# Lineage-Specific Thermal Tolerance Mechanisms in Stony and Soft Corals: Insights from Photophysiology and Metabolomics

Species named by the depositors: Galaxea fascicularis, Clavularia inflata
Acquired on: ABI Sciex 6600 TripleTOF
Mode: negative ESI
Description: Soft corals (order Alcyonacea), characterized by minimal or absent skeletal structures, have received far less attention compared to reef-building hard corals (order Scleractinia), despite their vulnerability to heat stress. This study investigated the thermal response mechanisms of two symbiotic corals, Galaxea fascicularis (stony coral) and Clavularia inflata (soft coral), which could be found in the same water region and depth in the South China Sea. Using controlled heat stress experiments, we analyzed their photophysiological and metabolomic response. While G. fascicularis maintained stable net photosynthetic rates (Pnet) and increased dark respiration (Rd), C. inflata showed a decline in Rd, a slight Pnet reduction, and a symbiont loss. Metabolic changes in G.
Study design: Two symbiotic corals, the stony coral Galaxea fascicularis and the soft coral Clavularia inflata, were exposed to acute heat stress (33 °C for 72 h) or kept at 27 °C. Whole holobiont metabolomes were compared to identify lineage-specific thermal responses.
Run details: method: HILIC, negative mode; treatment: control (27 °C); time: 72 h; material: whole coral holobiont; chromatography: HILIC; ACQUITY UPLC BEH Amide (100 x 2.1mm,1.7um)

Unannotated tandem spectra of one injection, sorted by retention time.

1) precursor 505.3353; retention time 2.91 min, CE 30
505.336  999 | 421.267  12 | 403.239  47 | 379.167  86 | 267.273  14 | 237.068  27 | 155.071  18 | 152.990  54

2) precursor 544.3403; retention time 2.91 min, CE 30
544.333  10 | 508.247  10 | 494.446  12 | 494.358  999 | 492.343  469 | 168.042  12

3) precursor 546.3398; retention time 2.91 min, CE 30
546.342  24 | 510.205  104 | 496.358  68 | 495.359  57 | 494.419  102 | 494.358  999 | 423.278  31 | 327.231  882 | 283.241  412 | 236.128  23 | 236.109  106 | 229.195  85 | 218.102  150 | 187.148  14 | 154.897  51 | 129.020  29 | 117.068  22 | 55.021  15

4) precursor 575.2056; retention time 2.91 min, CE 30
575.199  279 | 539.246  574 | 539.218  236 | 523.387  200 | 466.253  126 | 414.127  178 | 309.111  256 | 249.084  184 | 168.036  226 | 156.066  999 | 154.904  181

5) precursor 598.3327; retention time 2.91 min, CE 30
548.350  88 | 546.339  529 | 501.281  29 | 329.244  115 | 328.233  56 | 327.231  999 | 326.192  11 | 285.250  11 | 284.245  13 | 283.241  211 | 236.114  24 | 229.194  18 | 218.103  77

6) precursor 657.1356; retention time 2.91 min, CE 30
657.135  999 | 655.405  110 | 621.149  331 | 577.167  217 | 547.155  259 | 546.149  181

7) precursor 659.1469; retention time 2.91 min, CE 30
659.150  999 | 657.497  156 | 623.167  184 | 621.160  75 | 579.183  88 | 577.166  72 | 564.158  73 | 563.149  34 | 562.137  30 | 549.149  31 | 548.145  49 | 547.155  118 | 546.160  56 | 545.145  52 | 535.203  45 | 521.177  71 | 519.161  75 | 505.176  50

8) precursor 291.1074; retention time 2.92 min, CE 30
138.028  999 | 135.016  988 | 122.070  626

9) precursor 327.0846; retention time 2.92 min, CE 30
166.068  54 | 166.060  148 | 122.072  999

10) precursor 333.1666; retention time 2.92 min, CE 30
260.917  287 | 258.918  999

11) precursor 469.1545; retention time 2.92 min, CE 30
379.184  174 | 379.158  999 | 266.067  182 | 206.050  192 | 144.969  107

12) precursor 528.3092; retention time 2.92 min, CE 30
492.343  719 | 478.326  873 | 403.133  351 | 349.269  350 | 349.259  140 | 332.263  182 | 331.263  999 | 303.249  43 | 303.223  326 | 287.272  169 | 253.213  238
